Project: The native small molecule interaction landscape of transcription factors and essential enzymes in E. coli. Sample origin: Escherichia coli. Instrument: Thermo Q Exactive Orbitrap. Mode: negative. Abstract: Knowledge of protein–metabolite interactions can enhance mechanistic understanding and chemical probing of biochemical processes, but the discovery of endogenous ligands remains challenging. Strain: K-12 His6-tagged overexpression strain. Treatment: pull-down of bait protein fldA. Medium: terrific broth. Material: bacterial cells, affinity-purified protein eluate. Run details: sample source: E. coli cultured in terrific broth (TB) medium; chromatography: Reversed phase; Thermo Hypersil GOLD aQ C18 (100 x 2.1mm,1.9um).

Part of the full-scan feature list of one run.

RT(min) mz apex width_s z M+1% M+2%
3.39 256.118 1.1e4 8 - - -
3.41 207.102 1.7e4 127 - - -
3.41 247.118 1.5e4 20 - - -
3.41 355.340 1.1e4 17 - - -
3.43 199.043 2.5e4 23 - - -
3.43 269.176 1.4e4 12 - - -
3.43 216.095 1.3e4 9 - - -
3.45 230.103 5.7e4 27 - - -
3.45 212.092 1.6e4 125 - - -
3.45 161.063 1.2e4 19 - - -
3.47 224.056 1.5e4 12 - - -
3.47 134.060 1.3e4 9 - - -
3.50 188.092 3.1e4 28 - - -
3.50 235.118 2.5e4 214 - - -
3.50 237.134 1.7e4 137 - - -
3.50 259.155 1.5e4 9 - - -
3.50 149.079 1.4e4 87 - - -
3.52 150.956 2.0e4 51 - - -
3.52 196.061 1.9e4 56 - - -
3.52 191.070 1.4e4 20 - - -
3.52 212.056 1.2e4 12 - - -
3.54 152.107 3.3e4 18 - - -
3.54 195.065 2.5e4 229 - - -
3.54 233.924 2.3e4 99 - - -
3.54 222.040 1.5e4 20 - - -
3.54 195.050 1.4e4 24 - - -
3.54 231.123 1.3e4 13 - - -
3.56 132.065 1.5e4 13 - - -
3.56 159.083 1.4e4 10 - - -
3.56 281.160 1.3e4 26 - - -
3.58 117.045 1.5e4 45 - - -
3.58 292.891 1.3e4 8 - - -
3.58 204.087 1.2e4 9 - - -
3.60 455.097 1.1e5 6 - - -
3.60 118.903 5.0e4 24 - - -
3.60 256.082 3.4e4 9 - - -
3.60 305.124 2.3e4 69 - - -
3.60 132.899 1.7e4 8 - - -
3.62 303.108 1.4e4 14 - - -
3.62 293.175 1.4e4 119 - - -
3.62 227.986 1.3e4 55 - - -
3.65 125.899 7.1e4 32 - - -
3.65 116.906 4.5e4 36 - - -
3.65 182.045 4.1e4 19 - - -
3.65 160.896 1.9e4 28 - - -
3.65 157.013 1.5e4 5 - - -
3.65 224.092 1.3e4 13 - - -
3.67 291.145 6.6e4 19 - - -
3.67 319.139 2.2e4 15 - - -
3.69 293.124 3.3e4 17 - - -
3.69 303.145 2.6e4 148 - - -
3.69 270.135 1.9e4 9 - - -
3.69 233.190 1.6e4 151 - - -
3.71 328.049 2.0e4 6 - - -
3.71 277.165 1.5e4 6 - - -
3.71 249.097 1.3e4 12 - - -
3.73 181.013 1.3e4 13 - - -
3.75 167.034 5.1e4 19 - - -
3.75 250.144 1.6e4 127 - - -
3.75 179.091 1.2e4 6 - - -
3.77 225.185 2.0e4 211 - - -
3.77 194.081 1.7e4 18 - - -
3.77 317.124 1.7e4 35 - - -
3.77 297.959 1.3e4 14 - - -
3.77 270.215 1.3e4 10 - - -
3.79 226.994 4.2e4 8 - - -
3.79 275.150 2.6e4 147 - - -
3.79 307.139 2.1e4 58 - - -
3.79 239.067 2.1e4 6 - - -
3.79 158.992 2.0e4 95 - - -
3.79 1381.970 1.4e4 28 - - -
3.79 234.921 1.4e4 14 - - -
3.79 211.060 1.4e4 24 - - -
3.79 245.139 1.4e4 32 - - -
3.82 137.034 2.2e4 297 - - -
3.82 169.069 1.4e4 17 - - -
3.82 231.123 1.4e4 20 - - -
3.84 162.981 1.6e4 29 - - -
3.84 210.040 1.6e4 28 - - -
3.84 281.139 1.2e4 14 - - -
3.86 334.150 3.3e4 10 - - -
3.86 195.029 1.6e4 10 - - -
3.86 456.803 1.5e4 64 - - -
3.86 132.065 1.3e4 26 - - -
3.88 171.011 1.9e4 14 - - -
3.88 133.065 1.6e4 40 - - -
3.90 151.042 1.9e4 8 - - -
3.90 132.899 1.6e4 12 - - -
3.90 137.096 1.4e4 19 - - -
3.92 116.938 2.3e4 68 - - -
3.92 135.047 1.9e4 12 - - -
3.94 189.127 1.7e4 211 - - -
3.94 187.115 1.6e4 161 - - -
3.97 259.082 1.8e4 65 - - -
3.97 363.166 1.7e4 29 - - -
3.97 201.039 1.5e4 12 - - -
3.97 118.950 1.4e4 6 - - -
3.99 325.165 4.1e4 6 - - -
3.99 215.164 1.7e4 32 - - -
3.99 116.024 1.2e4 9 - - -
4.03 239.059 1.7e4 45 - - -
4.03 255.160 1.6e4 15 - - -
4.03 154.964 1.2e4 13 - - -
4.05 202.108 4.3e4 23 - - -
4.05 144.044 3.6e4 52 - - -
4.05 351.166 3.3e4 17 - - -
4.05 287.150 2.1e4 43 - - -
4.05 196.061 1.8e4 27 - - -
4.05 250.072 1.7e4 17 - - -
4.05 285.098 1.6e4 61 - - -
4.05 270.215 1.4e4 10 - - -
4.05 169.069 1.4e4 8 - - -
4.05 148.039 1.2e4 8 - - -
4.07 125.899 7.9e4 18 - - -
4.07 210.113 4.2e4 23 - - -
4.07 166.123 3.3e4 19 - - -
4.07 349.186 2.9e4 27 - - -
4.07 171.847 1.6e4 37 - - -
4.07 245.139 1.4e4 23 - - -
4.07 116.961 1.1e4 9 - - -
4.09 253.082 1.1e5 8 - - -
4.09 180.988 1.5e4 22 - - -
4.09 230.945 1.3e4 12 - - -
4.11 309.170 4.8e4 9 - - -
4.11 214.144 3.3e4 8 - - -
4.11 116.042 1.5e4 22 - - -
4.11 201.149 1.3e4 23 - - -
4.14 146.081 3.8e4 345 - - -
4.14 168.102 1.9e4 133 - - -
4.14 281.160 1.5e4 12 - - -
4.14 250.144 1.5e4 5 - - -
4.18 188.100 1.4e4 47 - - -
4.20 405.213 2.8e4 45 - - -
4.20 390.831 1.9e4 83 - - -
4.20 179.091 1.2e4 12 - - -
4.22 125.899 8.3e4 20 - - -
4.22 393.213 6.4e4 13 - - -
4.22 214.832 3.9e4 105 - - -
4.22 212.834 3.5e4 104 - - -
4.22 170.035 2.0e4 63 - - -
4.22 118.941 1.8e4 8 - - -
4.22 134.972 1.7e4 10 - - -
4.22 214.942 1.6e4 19 - - -
4.22 162.981 1.5e4 13 - - -
4.22 293.124 1.4e4 13 - - -
4.22 226.108 1.4e4 19 - - -
4.22 159.084 1.2e4 10 - - -
4.24 311.186 4.9e4 6 - - -
4.24 227.004 1.9e4 58 - - -
4.24 180.102 1.3e4 32 - - -
4.26 169.069 1.6e4 6 - - -
4.26 341.288 1.5e4 19 - - -
4.28 180.066 2.2e4 207 - - -
4.28 341.160 1.8e4 6 - - -
4.28 137.096 1.3e4 15 - - -
4.31 194.045 1.0e5 9 - - -
4.31 226.006 2.3e4 104 - - -
4.31 269.078 1.9e4 24 - - -
4.31 194.988 1.9e4 35 - - -
4.31 174.961 1.6e4 20 - - -
4.31 157.013 1.4e4 17 - - -
4.31 196.024 1.4e4 18 - - -
4.31 176.894 1.3e4 14 - - -
4.33 293.175 1.5e4 23 - - -
4.35 187.133 3.1e4 193 - - -
4.37 233.924 2.5e4 59 - - -
4.37 409.207 2.2e4 24 - - -
4.37 130.991 1.9e4 10 - - -
4.37 235.082 1.4e4 9 - - -
4.37 227.986 1.4e4 9 - - -
4.37 210.040 1.4e4 22 - - -
4.39 114.935 2.0e4 147 - - -
4.41 247.072 2.6e4 5 - - -
4.41 150.063 1.6e4 40 - - -
4.41 216.830 1.5e4 14 - - -
4.41 197.987 1.2e4 10 - - -
4.43 407.228 2.0e4 18 - - -
4.43 208.061 1.9e4 12 - - -
4.43 315.181 1.3e4 8 - - -
4.46 198.113 1.1e5 9 - - -
4.46 121.031 3.4e4 105 - - -
4.46 174.949 1.9e4 121 - - -
4.46 127.002 1.6e4 147 - - -
4.48 167.107 1.8e4 50 - - -
4.50 235.072 3.9e4 8 - - -
4.50 118.941 1.3e4 17 - - -
4.50 141.029 1.3e4 12 - - -
4.52 146.986 6.9e4 23 - - -
4.52 149.078 1.4e4 27 - - -
4.54 317.160 8.1e4 27 - - -
4.54 125.899 7.8e4 10 - - -
4.56 210.983 2.6e4 20 - - -
4.56 158.992 1.6e4 13 - - -
4.56 116.961 1.4e4 10 - - -
4.58 123.055 1.3e4 19 - - -
4.60 226.071 7.8e4 9 - - -
4.60 279.087 3.8e4 5 - - -
4.60 451.254 3.4e4 19 - - -
4.60 271.155 1.9e4 59 - - -
4.60 389.181 1.9e4 18 - - -
